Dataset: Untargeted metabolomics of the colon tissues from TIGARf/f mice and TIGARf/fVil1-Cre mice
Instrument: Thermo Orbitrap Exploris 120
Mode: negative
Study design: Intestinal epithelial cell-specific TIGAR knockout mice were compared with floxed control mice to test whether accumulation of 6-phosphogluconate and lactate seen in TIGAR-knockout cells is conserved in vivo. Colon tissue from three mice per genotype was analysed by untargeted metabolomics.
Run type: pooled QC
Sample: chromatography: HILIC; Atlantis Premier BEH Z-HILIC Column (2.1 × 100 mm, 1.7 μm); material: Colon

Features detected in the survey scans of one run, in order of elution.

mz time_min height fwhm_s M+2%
230.0395 4.53 3.5e4 4 -
708.9347 4.53 3.1e4 4 -
93.0094 4.53 3.0e4 6 -
452.9835 4.53 2.9e4 21 -
180.0666 4.53 2.3e4 18 -
74.0247 4.54 2.9e5 3 -
119.9470 4.54 2.6e5 5 -
227.0649 4.54 3.2e4 3 -
205.9975 4.54 2.3e4 2 -
311.1687 4.54 2.3e4 15 -
126.9051 4.54 2.9e5 8 -
145.0619 4.54 1.3e5 6 -
141.0133 4.54 3.3e4 5 -
963.0136 4.54 2.4e4 14 -
814.9823 4.55 6.0e4 45 -
171.1027 4.55 3.0e4 21 -
733.9817 4.55 2.4e4 22 -
122.0247 4.55 2.3e4 6 -
80.0016 4.55 2.3e4 16 -
201.0320 4.56 3.0e4 2 -
446.9636 4.56 2.6e4 7 -
718.0079 4.56 4.8e4 4 -
141.0207 4.56 3.3e4 5 -
146.9698 4.56 3.1e4 11 -
173.1183 4.56 2.5e4 4 -
777.0135 4.56 3.9e4 5 -
534.9866 4.56 2.9e4 2 -
729.9411 4.56 2.9e4 10 -
85.0043 4.57 4.2e5 35 -
130.0874 4.57 1.8e5 11 -
184.0102 4.57 1.5e5 5 -
236.9923 4.57 7.7e4 29 -
93.0094 4.57 3.1e4 2 -
269.2487 4.57 3.0e4 11 -
186.0077 4.57 2.9e4 27 -
464.9882 4.57 2.4e4 11 -
171.9577 4.57 2.4e4 4 -
135.0313 4.57 6.3e4 2 -
179.0561 4.58 4.2e5 4 -
532.0126 4.58 6.1e4 25 -
272.4714 4.58 2.6e4 4 -
696.0136 4.58 2.4e4 8 -
128.0354 4.58 4.6e5 6 -
119.9470 4.58 2.1e5 1 -
286.0031 4.58 6.7e4 32 -
228.9690 4.58 2.7e4 6 -
112.0153 4.58 2.3e4 17 -
451.0110 4.60 2.4e4 13 -
368.0056 4.60 7.9e4 35 -
135.0313 4.60 6.6e4 5 -
179.0561 4.61 4.2e5 5 -
118.0160 4.61 3.0e4 46 -
114.9202 4.61 2.6e4 14 -
184.0102 4.61 1.2e5 5 -
133.0269 4.62 2.7e4 28 -
114.0561 4.62 1.8e5 9 -
531.0044 4.62 3.9e4 15 -
111.0200 4.63 1.8e5 13 -
563.0114 4.63 2.6e4 3 -
833.9271 4.63 2.5e4 14 -
110.0248 4.63 2.3e4 13 -
242.0799 4.63 4.4e5 3 -
316.1167 4.63 1.4e5 2 -
234.9989 4.63 3.1e4 2 -
653.9508 4.63 2.9e4 18 -
152.9959 4.63 2.6e4 3 -
171.0064 4.64 3.3e4 2 -
128.0353 4.64 4.0e5 1 -
201.0193 4.64 2.4e4 6 -
125.0357 4.65 3.4e4 17 -
304.9790 4.65 2.4e4 2 -
528.9545 4.66 4.4e4 8 -
99.9258 4.66 4.6e4 5 -
146.9702 4.66 2.8e4 4 -
93.0094 4.66 2.5e4 4 -
130.9923 4.66 2.3e4 12 -
693.0438 4.69 2.9e4 10 -
474.9780 4.69 2.4e4 5 -
128.0354 4.70 4.2e5 2 -
710.9851 4.70 2.4e4 12 -
104.0353 4.70 5.1e4 8 -
146.0347 4.70 3.1e4 6 -
626.9318 4.70 2.4e4 29 -
815.9848 4.71 2.3e4 6 -
203.0231 4.72 4.6e5 14 -
161.0217 4.72 2.6e4 25 -
792.9883 4.72 2.3e4 2 -
135.0313 4.72 7.6e4 6 -
135.8948 4.72 6.1e4 44 -
128.0353 4.73 4.3e5 4 -
141.0205 4.73 2.7e4 2 -
859.0162 4.73 2.4e4 6 -
91.0302 4.73 2.3e4 1 -
250.9760 4.73 2.3e4 41 -
239.0773 4.74 9.9e4 8 -
273.8832 4.74 2.9e4 2 -
110.0248 4.74 2.5e4 19 -
776.9612 4.74 2.3e4 6 -
478.9743 4.74 2.5e4 20 -
141.0204 4.74 2.4e4 4 -
